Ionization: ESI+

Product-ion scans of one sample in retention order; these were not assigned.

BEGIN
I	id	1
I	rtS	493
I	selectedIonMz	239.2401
m/e,Abund
81.8863,402
91.0554,376
93.0753,370
95.0877,999
96.0908,363
99.0855,350
115.9654,331
118.9223,415
148.9919,331
154.9113,311
160.1140,474
170.9669,506
197.1151,350
225.1172,422
END

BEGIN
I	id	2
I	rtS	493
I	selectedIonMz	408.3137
m/e,Abund
135.1151,341
136.0756,688
151.1031,371
164.1050,401
177.1316,347
178.1203,616
179.1317,867
206.1475,616
250.1767,999
250.7315,377
266.1684,353
267.2137,365
295.1991,532
333.2561,461
END

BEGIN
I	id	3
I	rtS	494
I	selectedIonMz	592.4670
m/e,Abund
247.1706,74
295.1978,781
296.2029,109
298.3130,267
299.3138,67
313.2085,858
314.2137,259
331.2172,999
332.2178,129
333.2214,89
349.2268,99
355.2513,65
552.4472,66
589.4292,64
END

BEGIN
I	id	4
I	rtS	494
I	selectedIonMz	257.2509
m/e,Abund
93.0695,490
94.0725,554
100.9919,454
107.0874,454
120.0775,445
134.9370,463
135.1188,999
137.0839,445
139.1139,554
149.1328,581
152.9557,490
165.0342,509
215.1376,481
254.9752,454
END

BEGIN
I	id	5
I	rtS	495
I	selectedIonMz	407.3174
m/e,Abund
136.9371,412
150.0895,404
203.1967,427
242.9368,397
243.0919,465
255.0261,534
255.0579,404
264.9056,458
279.2167,397
281.1722,526
295.1905,724
296.1980,397
333.2588,999
337.2037,427
END

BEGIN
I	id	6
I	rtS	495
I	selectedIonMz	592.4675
m/e,Abund
279.2234,273
295.1974,849
296.2020,303
297.1922,180
298.3099,417
313.2084,999
314.2116,291
322.2111,180
331.2197,633
349.2345,189
435.3376,201
571.4808,204
590.3915,192
590.5075,180
END

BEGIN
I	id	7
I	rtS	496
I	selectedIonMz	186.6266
m/e,Abund
95.0829,109
100.9919,369
106.9081,420
117.9584,462
129.0225,218
131.9506,260
134.9693,546
145.0921,160
149.1168,999
END

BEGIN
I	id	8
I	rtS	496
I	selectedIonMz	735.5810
m/e,Abund
142.9997,159
184.0756,445
226.9604,150
298.9066,150
310.0781,159
330.9327,156
379.2848,999
381.2971,362
406.9605,186
444.8985,147
482.3741,170
499.6917,184
635.3767,192
668.8605,181
END

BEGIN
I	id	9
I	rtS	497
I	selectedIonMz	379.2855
m/e,Abund
106.9637,401
165.1671,436
186.9368,373
193.0872,443
292.1871,422
295.1993,654
313.2121,999
315.2476,387
317.6656,422
321.2152,802
331.2278,514
333.1558,429
339.2223,661
357.2346,366
END

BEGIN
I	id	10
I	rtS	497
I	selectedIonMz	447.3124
m/e,Abund
165.0955,749
181.0064,926
193.0485,705
207.1305,999
215.9469,764
264.2000,734
306.2421,970
321.2237,852
322.2171,720
339.2239,970
340.2218,882
345.2204,734
379.2892,940
445.3225,705
END

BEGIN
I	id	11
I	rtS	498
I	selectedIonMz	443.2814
m/e,Abund
149.1357,414
155.0327,440
215.1755,414
226.2611,473
287.0594,408
297.2093,414
321.2180,690
322.2189,592
339.2262,999
340.2264,920
341.2204,486
357.2284,927
383.2600,585
397.2352,440
END

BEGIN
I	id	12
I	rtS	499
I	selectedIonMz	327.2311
m/e,Abund
95.0867,571
97.0667,482
108.0905,508
109.0922,553
112.1238,999
121.1009,839
121.1309,571
122.1058,714
135.1172,722
136.1222,660
178.1740,490
207.1019,490
287.1606,562
321.2155,642
END

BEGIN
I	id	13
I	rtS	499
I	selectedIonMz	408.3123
m/e,Abund
108.0424,151
137.0808,105
150.0884,94
164.1080,171
178.1211,98
206.1521,240
250.1801,306
251.1899,88
321.2140,435
322.2174,223
323.2122,82
339.2232,999
340.2275,114
357.2362,320
END

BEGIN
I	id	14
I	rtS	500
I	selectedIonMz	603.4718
m/e,Abund
166.0881,21
167.0920,23
301.1627,25
321.2137,407
322.2156,96
323.2179,27
339.2241,999
340.2267,191
341.2214,25
343.2179,31
357.2338,280
358.2379,61
359.2462,21
362.2450,24
END

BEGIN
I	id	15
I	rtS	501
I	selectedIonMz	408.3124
m/e,Abund
105.0805,67
108.0471,57
201.1649,58
233.1210,80
250.1833,134
251.1224,85
251.1867,66
255.2613,75
321.2135,474
322.2152,96
339.2244,999
340.2278,171
341.2239,75
357.2361,219
END

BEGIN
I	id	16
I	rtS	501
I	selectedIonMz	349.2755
m/e,Abund
127.0095,760
151.0028,820
157.0165,686
175.1084,835
213.0845,641
230.9202,656
255.1405,730
262.0789,745
283.1680,671
301.1845,849
306.2351,745
313.2034,999
339.2208,969
340.2365,641
END

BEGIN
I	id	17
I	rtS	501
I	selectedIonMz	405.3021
m/e,Abund
121.0652,76
133.1030,74
135.1197,76
206.1607,69
242.9235,76
306.2430,70
319.2045,81
321.2153,290
339.2230,999
340.2236,137
340.2512,99
357.2358,308
362.2361,73
405.2978,99
END

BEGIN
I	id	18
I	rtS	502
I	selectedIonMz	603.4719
m/e,Abund
108.0905,52
121.1025,48
166.0878,82
221.1619,37
273.1621,50
321.2134,497
321.2833,45
322.2230,145
328.2482,37
339.2245,999
340.2292,227
341.2431,36
357.2343,217
358.2422,36
END

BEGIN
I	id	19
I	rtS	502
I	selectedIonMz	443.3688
m/e,Abund
113.1028,173
153.1207,155
165.0946,252
201.1649,195
221.1248,190
265.2547,168
305.2801,168
321.2163,249
322.2193,232
327.2214,220
339.2251,999
343.2150,175
440.4475,155
441.3205,289
END

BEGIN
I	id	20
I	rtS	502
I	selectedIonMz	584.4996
m/e,Abund
163.1513,359
169.9588,202
171.1361,187
181.1618,190
209.1893,308
259.2866,335
321.2123,999
327.2295,460
328.2322,234
339.2234,771
340.2275,688
357.2343,208
403.7870,213
405.3161,187
END

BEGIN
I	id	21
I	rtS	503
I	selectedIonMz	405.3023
m/e,Abund
125.0177,205
224.9112,143
255.1246,94
297.2059,117
321.2139,416
337.1782,101
339.2237,999
340.2306,180
347.2211,92
357.2325,534
358.2445,97
359.2423,97
389.2750,97
405.3005,286
END

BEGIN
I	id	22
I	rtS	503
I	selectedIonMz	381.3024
m/e,Abund
109.1021,416
131.0021,283
170.9982,379
285.1742,222
289.1504,239
297.1853,232
321.2142,293
322.2159,450
323.2231,661
334.1773,235
339.2225,999
341.2365,375
359.2517,334
360.2406,262
END

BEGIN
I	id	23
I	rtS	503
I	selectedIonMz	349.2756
m/e,Abund
98.9813,636
153.9542,843
167.1425,766
199.0731,999
217.0538,766
231.0986,779
256.8855,753
265.1486,714
305.2260,753
306.2376,779
321.2164,791
325.2587,675
339.2313,817
343.2607,714
END

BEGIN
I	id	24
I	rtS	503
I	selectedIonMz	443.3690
m/e,Abund
121.0696,230
135.1243,241
147.1161,238
163.1465,413
287.2752,230
301.2717,260
311.1479,252
321.2104,578
323.2661,238
339.2242,999
357.2350,461
381.3253,238
441.2958,278
441.3260,468
END

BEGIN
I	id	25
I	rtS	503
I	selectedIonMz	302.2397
m/e,Abund
97.0628,999
105.0682,718
121.1047,872
123.0595,703
139.1139,900
175.1506,929
208.1313,859
212.2440,900
227.1013,844
243.9739,788
253.1101,746
255.1564,718
273.1642,703
282.1675,760
END

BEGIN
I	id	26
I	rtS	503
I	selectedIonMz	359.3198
m/e,Abund
94.0764,220
95.0853,344
109.1033,999
110.1055,207
111.1207,214
123.1163,665
127.0813,204
130.1644,250
131.0856,237
151.1520,250
189.0625,244
242.9368,204
323.2190,314
339.2282,411
END

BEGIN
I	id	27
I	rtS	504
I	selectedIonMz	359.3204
m/e,Abund
95.0867,948
97.1043,234
103.0765,329
109.1029,746
111.1172,293
123.1153,241
126.1362,241
151.1602,234
321.2073,556
331.1500,238
339.2280,999
339.3550,238
341.3277,249
357.2296,362
END

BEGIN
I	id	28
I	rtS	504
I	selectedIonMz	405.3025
m/e,Abund
95.0867,120
114.0594,124
124.0151,120
126.0312,159
135.1220,101
162.1400,126
257.0738,124
321.2157,520
339.2249,999
340.2534,109
349.1522,105
357.2360,401
364.9152,103
405.3013,111
END

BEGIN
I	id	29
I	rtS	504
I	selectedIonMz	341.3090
m/e,Abund
97.9708,68
107.0846,96
109.1047,101
121.1047,114
123.1191,82
149.1328,62
177.1633,64
202.1371,65
248.2544,76
269.1398,88
275.0654,65
321.2145,398
322.2141,119
339.2242,999
END

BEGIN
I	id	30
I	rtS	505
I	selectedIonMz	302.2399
m/e,Abund
107.0872,680
135.1220,832
137.0932,805
139.1210,999
140.0780,819
148.0799,736
153.1232,694
157.1238,736
161.1027,819
178.9958,874
187.0729,708
212.2371,749
257.1376,736
286.1228,708
END

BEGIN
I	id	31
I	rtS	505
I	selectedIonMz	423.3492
m/e,Abund
90.9809,388
109.0984,342
133.1053,342
161.9070,394
191.1425,375
227.1793,368
245.1068,375
305.2364,394
321.2102,999
321.2654,368
322.2188,355
339.2257,565
361.2224,440
423.3482,585
END

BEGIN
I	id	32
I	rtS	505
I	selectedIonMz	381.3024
m/e,Abund
109.1047,323
111.0791,220
130.9967,216
142.9973,192
156.9816,196
170.9950,206
176.9912,233
203.0634,192
212.0399,254
322.2188,281
323.2294,306
324.1971,199
339.2282,999
340.2402,316
END

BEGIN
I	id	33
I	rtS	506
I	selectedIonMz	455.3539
m/e,Abund
151.0762,467
201.1649,495
227.1793,550
244.2646,999
255.2280,578
257.1599,660
284.3078,477
315.1628,486
323.2554,596
327.0954,578
339.1105,587
358.2434,486
367.2646,624
413.2032,513
END

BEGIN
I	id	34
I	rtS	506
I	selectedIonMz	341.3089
m/e,Abund
91.0588,105
108.9966,107
115.0136,121
125.0990,93
135.1210,113
153.0518,94
175.1137,113
237.1202,121
252.1326,117
260.1462,97
279.1645,93
321.2140,452
322.2144,93
339.2235,999
END

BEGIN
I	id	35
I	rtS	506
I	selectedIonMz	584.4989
m/e,Abund
153.1310,191
171.1363,121
227.2003,117
247.2481,238
257.1472,124
265.2570,320
283.2723,156
321.2147,387
327.2302,285
339.1764,117
339.2255,999
340.2262,144
358.2495,176
533.3962,163
END

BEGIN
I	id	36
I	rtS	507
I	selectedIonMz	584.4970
m/e,Abund
188.0405,303
199.1727,298
204.0856,307
214.1899,303
224.2044,298
265.2544,735
277.1355,336
300.9056,360
321.2143,317
327.2285,514
328.2399,384
339.2219,999
362.9030,327
495.2439,298
END

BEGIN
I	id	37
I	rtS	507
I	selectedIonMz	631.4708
m/e,Abund
121.1028,81
150.1335,79
195.1780,91
307.2410,85
321.2119,240
323.2503,110
324.2413,92
327.2302,999
328.2351,263
329.2694,90
337.2805,87
339.2219,262
340.2372,106
358.2413,81
END

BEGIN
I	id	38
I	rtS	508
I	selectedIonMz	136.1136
m/e,Abund
105.0621,266
106.0658,994
107.0703,261
108.0843,282
119.0786,297
120.0840,323
121.0907,999
122.0943,364
134.0953,348
136.1129,630
END

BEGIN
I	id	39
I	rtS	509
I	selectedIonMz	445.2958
m/e,Abund
107.0461,421
126.0647,460
142.9450,492
147.1200,484
180.9556,507
193.1619,406
238.2017,624
321.2060,999
322.2150,437
339.2290,500
341.2284,429
341.2615,554
359.2460,437
360.2426,429
END

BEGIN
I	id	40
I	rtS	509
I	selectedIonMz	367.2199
m/e,Abund
109.0049,192
110.9752,182
159.1183,182
221.0864,179
221.1100,179
241.1070,196
264.2776,203
271.0926,179
309.2166,203
321.2154,457
323.2339,182
339.2238,999
340.2282,292
357.2400,299
END

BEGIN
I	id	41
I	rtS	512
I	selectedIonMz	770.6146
m/e,Abund
125.0021,80
184.0744,999
185.0770,93
280.8919,76
293.1439,79
327.2286,150
328.2367,78
412.2086,88
419.1959,96
627.5302,73
700.5204,89
767.4508,76
768.5797,89
770.6227,123
END

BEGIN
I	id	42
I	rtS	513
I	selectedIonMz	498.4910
m/e,Abund
158.9665,172
226.9558,340
227.2192,217
227.9749,182
228.2032,182
255.2345,887
270.2812,999
271.2816,379
272.2932,221
302.8801,186
309.2210,210
406.8641,175
478.5526,214
498.4904,386
END

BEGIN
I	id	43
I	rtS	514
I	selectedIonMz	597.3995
m/e,Abund
95.0557,356
109.1060,379
119.0878,999
133.1030,597
135.1197,708
140.1204,351
145.1020,393
147.1178,883
171.1222,458
184.1211,328
221.1515,462
227.1823,379
327.2308,911
595.3251,555
END

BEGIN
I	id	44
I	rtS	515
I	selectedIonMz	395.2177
m/e,Abund
123.0463,482
123.1169,295
135.1151,261
165.0316,255
185.0883,307
200.9391,255
239.9927,255
254.2924,307
327.2307,999
328.2410,278
337.2220,290
339.2177,324
345.2362,261
357.1556,267
END

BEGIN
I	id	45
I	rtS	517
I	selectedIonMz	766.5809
m/e,Abund
135.0040,298
164.0067,601
166.0713,359
184.0762,999
288.9337,326
292.9258,342
321.2191,320
412.2369,392
505.8319,364
707.5104,861
708.5116,486
734.5242,304
747.5916,342
766.5760,309
END

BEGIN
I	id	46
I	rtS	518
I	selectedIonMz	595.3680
m/e,Abund
123.0441,232
135.0780,232
158.9677,365
159.1233,357
235.1393,261
327.2327,448
335.2222,282
342.2254,236
371.1498,257
457.1868,245
460.8734,257
478.2697,232
570.3940,270
595.3683,999
END

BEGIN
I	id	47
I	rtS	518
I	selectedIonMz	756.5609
m/e,Abund
146.9830,451
175.9628,441
184.0767,999
241.0730,274
297.1887,279
355.3151,283
394.8786,265
471.2319,283
551.5074,660
552.5081,386
573.4830,321
573.5176,260
626.7078,279
697.4760,562
END

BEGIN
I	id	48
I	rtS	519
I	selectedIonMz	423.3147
m/e,Abund
97.0648,425
131.0879,381
137.1305,350
200.9336,350
220.9338,343
222.9170,375
225.1172,325
240.9225,999
244.9323,418
269.0811,331
295.1994,443
319.2460,531
393.2966,337
423.3196,350
END

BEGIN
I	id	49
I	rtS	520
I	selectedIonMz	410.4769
m/e,Abund
134.0945,111
186.2191,83
188.1660,125
189.1693,86
193.0887,101
275.1545,90
307.1936,85
327.2394,95
331.1174,85
340.2230,102
345.2030,101
354.8763,118
379.2064,99
410.4758,999
END

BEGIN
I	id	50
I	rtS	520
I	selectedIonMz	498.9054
m/e,Abund
156.1499,222
158.9668,362
226.9508,999
228.8712,262
241.1811,238
261.1454,262
292.9224,205
308.1606,238
368.8759,391
385.0497,214
438.8201,226
443.2838,205
495.8110,274
497.3721,205
END

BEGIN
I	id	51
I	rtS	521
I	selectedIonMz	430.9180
m/e,Abund
148.9336,265
151.0811,365
158.9659,475
165.0935,999
165.1185,260
166.0941,265
206.1207,250
208.9476,420
226.9497,450
313.2155,320
325.1259,260
358.3602,250
385.8781,295
415.2568,315
END

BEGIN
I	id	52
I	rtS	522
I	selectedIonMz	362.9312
m/e,Abund
149.1328,444
193.0816,418
216.8838,401
226.9544,999
229.1092,376
230.0560,384
233.1939,358
266.2614,469
273.8784,358
294.8842,461
321.2191,401
323.3377,666
344.2422,393
361.2141,469
END

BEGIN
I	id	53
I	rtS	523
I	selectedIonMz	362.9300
m/e,Abund
107.9685,215
158.9682,999
226.9532,623
240.2733,239
265.2491,235
269.1953,243
283.2659,458
300.8939,450
321.2139,498
335.3097,278
357.2332,235
357.2431,313
358.2404,278
361.2216,259
END

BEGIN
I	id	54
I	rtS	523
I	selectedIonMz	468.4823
m/e,Abund
75.9660,221
114.0552,221
179.0784,227
186.0618,256
226.2545,999
227.2588,794
241.2170,224
244.2682,525
245.2688,199
254.2869,394
255.2887,192
269.2501,378
272.2964,263
468.4790,310
END

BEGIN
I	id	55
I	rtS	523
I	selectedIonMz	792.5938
m/e,Abund
137.0583,321
184.0754,878
186.0861,273
201.9645,305
327.2339,331
345.1549,284
362.3080,279
444.9069,279
589.5407,279
605.5679,384
606.5478,337
733.5322,352
734.5134,736
792.6009,999
END

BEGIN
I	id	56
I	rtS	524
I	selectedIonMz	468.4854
m/e,Abund
172.1227,395
226.2557,987
228.2574,407
241.2176,736
244.2708,580
254.2862,951
269.2511,999
270.2456,616
270.2838,311
283.1211,485
319.1891,479
357.1970,311
421.1990,317
468.4857,449
END

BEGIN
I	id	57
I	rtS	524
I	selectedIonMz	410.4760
m/e,Abund
137.0396,308
184.0690,267
205.1931,288
214.2569,282
265.1584,298
272.2899,298
321.2197,429
322.2221,293
323.2447,419
331.2333,278
339.2115,383
343.1870,272
357.2336,696
410.4758,999
END

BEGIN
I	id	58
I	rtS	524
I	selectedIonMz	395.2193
m/e,Abund
191.8999,358
194.9417,364
253.1924,338
263.9024,290
274.0793,351
327.2346,398
328.2266,999
339.2241,324
345.1105,344
346.8689,351
357.1519,486
359.2574,297
374.1080,250
393.2095,310
END

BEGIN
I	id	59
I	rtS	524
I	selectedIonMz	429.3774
m/e,Abund
95.1042,282
151.0800,504
152.0832,222
158.9654,461
165.0929,999
165.1339,226
166.0892,230
191.1094,252
202.0975,230
209.0828,265
226.9611,230
331.2260,222
364.8658,282
365.2156,299
END

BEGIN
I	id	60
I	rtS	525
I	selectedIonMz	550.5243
m/e,Abund
110.8935,378
149.0600,421
158.0957,399
226.9544,528
270.2843,999
282.2578,421
307.2684,877
309.2551,414
318.7910,385
319.1943,385
345.7097,478
349.0815,385
527.9838,449
547.4767,385
END

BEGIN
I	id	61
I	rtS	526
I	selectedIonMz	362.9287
m/e,Abund
90.9790,297
121.0631,270
158.9666,999
205.0819,304
240.0574,601
278.9108,459
282.8767,378
318.9048,203
332.2228,371
333.2466,331
339.2314,351
358.2434,250
360.3673,203
361.3786,243
END

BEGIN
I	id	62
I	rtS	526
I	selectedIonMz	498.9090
m/e,Abund
158.9682,370
218.9403,219
226.8285,256
226.9531,999
294.9457,223
315.9087,284
322.8767,162
354.2205,162
362.9503,341
390.8629,223
432.1750,187
496.5646,268
497.2708,195
497.3243,260
END

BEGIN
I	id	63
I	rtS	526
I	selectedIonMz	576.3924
m/e,Abund
213.1165,205
229.0610,195
264.2420,205
265.1972,227
301.2164,209
347.2201,241
390.2101,195
393.8945,195
437.2206,205
442.3416,223
452.9016,241
461.8780,216
463.4019,195
576.3882,999
END

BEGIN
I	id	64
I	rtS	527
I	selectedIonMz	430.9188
m/e,Abund
90.9771,266
151.0737,173
158.9666,420
165.0971,999
166.0987,163
177.0953,189
184.0771,150
191.1039,166
213.0148,154
273.2299,135
311.3035,189
334.8762,215
339.8695,147
344.2127,150
END

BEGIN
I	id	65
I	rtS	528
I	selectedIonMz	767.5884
m/e,Abund
120.9723,113
184.0737,462
280.3019,106
297.2574,111
323.1505,109
339.2697,178
357.2847,999
358.2848,588
381.3204,127
409.3341,214
440.3264,168
713.5627,168
725.4854,111
767.5859,145
END

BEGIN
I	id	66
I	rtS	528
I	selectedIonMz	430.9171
m/e,Abund
109.0984,267
111.1220,293
135.0087,293
138.9895,267
158.9676,515
163.0180,333
165.0920,999
190.0928,262
203.1116,272
226.9538,661
323.2518,262
397.8622,257
429.2047,247
429.3175,439
END

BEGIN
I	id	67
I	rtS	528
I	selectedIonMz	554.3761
m/e,Abund
166.0995,240
174.1328,248
206.1664,252
264.8992,198
309.2096,252
345.2104,263
372.8772,233
459.3804,202
462.7638,198
468.4969,221
498.5001,233
551.3579,252
551.4246,210
554.3736,999
END

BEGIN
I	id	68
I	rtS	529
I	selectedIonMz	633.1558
m/e,Abund
165.0904,109
226.9536,583
227.9539,99
246.1111,164
289.1605,113
292.9020,160
300.8849,130
330.8929,109
461.8438,115
520.7878,115
529.3978,111
572.8445,111
615.1728,101
633.1531,999
END

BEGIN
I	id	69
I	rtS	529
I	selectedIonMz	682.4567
m/e,Abund
95.0841,474
109.1005,370
119.0886,584
138.0563,766
189.1673,588
213.1625,999
227.9599,338
267.1454,347
329.2947,502
405.3549,776
406.3537,634
424.3680,370
527.3924,561
539.5396,333
END

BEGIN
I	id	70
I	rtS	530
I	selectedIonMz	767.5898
m/e,Abund
164.0104,194
172.1034,131
184.0735,999
185.0775,117
226.9546,150
261.1873,115
357.2827,566
358.2831,326
446.8274,121
462.2630,127
498.9268,119
707.5038,208
708.6505,117
726.4881,121
END

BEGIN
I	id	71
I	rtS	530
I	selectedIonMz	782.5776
m/e,Abund
146.9814,215
184.0754,999
199.1770,140
253.1101,133
265.1584,140
337.1124,135
372.9041,159
599.5103,135
602.8748,133
649.9572,142
723.5129,421
724.4966,183
725.5097,157
782.5774,514
END

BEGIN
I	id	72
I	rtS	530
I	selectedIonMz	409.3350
m/e,Abund
124.0173,360
124.9958,386
195.0668,366
253.1702,539
264.2970,420
265.2880,779
295.1968,386
324.2343,380
331.2296,360
336.2214,366
341.2393,999
351.1483,420
359.2555,573
386.7699,433
END

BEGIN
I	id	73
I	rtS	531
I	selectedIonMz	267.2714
m/e,Abund
95.0862,431
109.1005,999
166.1713,358
208.0998,467
220.8645,312
221.1041,486
END

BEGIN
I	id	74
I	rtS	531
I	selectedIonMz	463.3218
m/e,Abund
90.9753,422
175.1295,577
181.0921,408
212.2371,457
266.9047,584
325.2802,429
327.1998,450
327.2394,422
329.2474,689
330.2588,999
331.2695,528
417.2220,429
428.2659,471
463.3207,373
END

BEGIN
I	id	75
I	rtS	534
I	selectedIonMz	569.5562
m/e,Abund
95.0859,300
104.0771,130
109.1022,217
111.0801,138
111.1191,148
125.1019,148
158.9616,215
191.1790,184
195.1752,229
267.2737,543
285.2813,999
286.2851,462
303.2942,154
322.8848,132
END

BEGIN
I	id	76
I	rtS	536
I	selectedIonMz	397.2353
m/e,Abund
123.0441,545
176.9886,599
224.9053,436
241.2120,272
253.1069,454
329.2382,418
330.2408,472
339.1874,509
349.2333,999
356.2761,345
358.3075,463
359.2423,472
367.2570,427
368.2531,354
END

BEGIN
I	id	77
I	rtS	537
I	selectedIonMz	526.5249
m/e,Abund
106.0846,217
123.1185,228
125.0567,203
255.2454,210
269.7442,239
270.2795,988
271.2916,221
281.1388,210
283.2670,999
303.2231,235
329.2473,246
349.2452,206
478.3785,243
526.5244,869
END

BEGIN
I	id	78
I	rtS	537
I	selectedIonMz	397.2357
m/e,Abund
123.0397,456
161.9703,543
169.0855,631
180.0118,298
251.1287,482
262.9302,403
266.9210,526
295.1987,298
301.0645,315
311.1444,491
329.2517,999
355.2605,719
356.2611,333
395.2069,929
END

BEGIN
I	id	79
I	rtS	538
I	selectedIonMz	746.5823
m/e,Abund
90.9790,115
184.0751,999
185.0721,126
200.9498,117
226.9585,128
265.2491,124
270.9811,135
284.9088,124
342.3064,124
585.1179,120
605.5583,504
606.5691,196
607.5691,156
609.6027,130
END

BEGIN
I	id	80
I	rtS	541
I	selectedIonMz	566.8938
m/e,Abund
122.1076,223
153.0985,215
158.9640,557
226.9530,999
226.9886,211
228.9536,211
250.2527,313
278.2066,305
282.2812,264
293.2256,240
294.9560,215
339.2351,223
454.3215,219
564.5648,231
END

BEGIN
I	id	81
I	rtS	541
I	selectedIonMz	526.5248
m/e,Abund
192.0819,112
218.9373,154
255.2336,110
257.2365,122
270.2827,999
270.3231,118
273.2957,102
279.2067,112
283.2630,694
284.2678,173
285.9040,112
299.3266,104
355.2701,106
526.5245,830
END

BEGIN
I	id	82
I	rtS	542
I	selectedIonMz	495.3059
m/e,Abund
122.0680,103
158.9671,160
161.0951,89
226.9514,85
229.0399,89
301.2130,98
312.8775,85
320.8660,96
350.8985,105
425.3015,84
450.2415,87
464.2420,84
492.3914,80
495.3063,999
END

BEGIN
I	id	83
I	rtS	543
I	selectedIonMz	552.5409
m/e,Abund
133.1030,136
185.1344,159
226.9604,143
240.9231,156
255.2327,230
270.2811,999
288.2881,151
301.1439,143
309.2840,378
311.2918,141
339.2294,196
397.2630,138
550.8226,167
552.5421,973
END

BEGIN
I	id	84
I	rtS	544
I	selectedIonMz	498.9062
m/e,Abund
158.9657,186
176.0657,125
179.0757,119
226.9542,999
255.2518,123
294.9450,116
310.9092,116
362.2398,121
365.3069,166
399.7779,137
455.3292,119
466.2767,132
484.3999,119
496.3141,170
END

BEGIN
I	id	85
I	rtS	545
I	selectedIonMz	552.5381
m/e,Abund
105.0764,93
121.1016,129
135.1115,87
139.1139,91
197.1338,113
200.9532,133
240.9216,84
259.1488,105
270.2811,493
271.2860,255
288.3027,135
309.2833,401
550.4984,86
552.5386,999
END

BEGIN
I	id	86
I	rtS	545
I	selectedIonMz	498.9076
m/e,Abund
150.1285,296
158.9656,999
226.9561,482
269.2509,216
294.9423,216
320.9195,296
322.8870,296
344.8850,216
379.1754,266
417.3277,266
429.2838,221
432.3157,286
497.2922,201
497.3410,206
END

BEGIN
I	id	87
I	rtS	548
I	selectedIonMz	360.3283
m/e,Abund
158.9627,573
163.0663,606
184.0447,67
193.1591,618
226.9554,999
230.0591,505
260.1013,292
313.1909,370
342.1923,550
358.3791,730
END

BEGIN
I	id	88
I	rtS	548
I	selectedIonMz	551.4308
m/e,Abund
105.0722,255
107.0873,197
119.0889,214
121.1013,172
145.1035,253
147.1175,167
157.1006,194
175.1492,315
211.1498,156
267.2141,177
270.2818,999
271.2880,264
309.2843,862
310.2861,215
END

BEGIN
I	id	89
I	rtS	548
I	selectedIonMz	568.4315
m/e,Abund
131.0856,233
132.0901,223
145.1017,564
157.0963,254
158.9667,292
159.1181,219
169.1010,404
170.1093,223
184.1257,240
209.1317,233
214.1724,341
226.9530,999
317.2224,341
476.3669,390
END

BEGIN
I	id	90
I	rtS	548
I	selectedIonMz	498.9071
m/e,Abund
158.9670,586
226.9545,999
230.9244,316
254.2702,335
254.2972,309
255.0324,412
255.2868,329
269.2476,335
322.8655,367
336.3382,367
386.8952,335
402.2647,393
455.3625,477
496.5537,670
END

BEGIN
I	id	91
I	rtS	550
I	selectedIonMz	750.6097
m/e,Abund
173.1310,95
184.0766,97
266.9275,100
390.3202,99
399.7858,102
413.2714,999
414.2753,386
481.1509,129
488.8912,106
547.2393,100
606.5799,135
681.5042,99
692.5473,169
709.3817,146
END
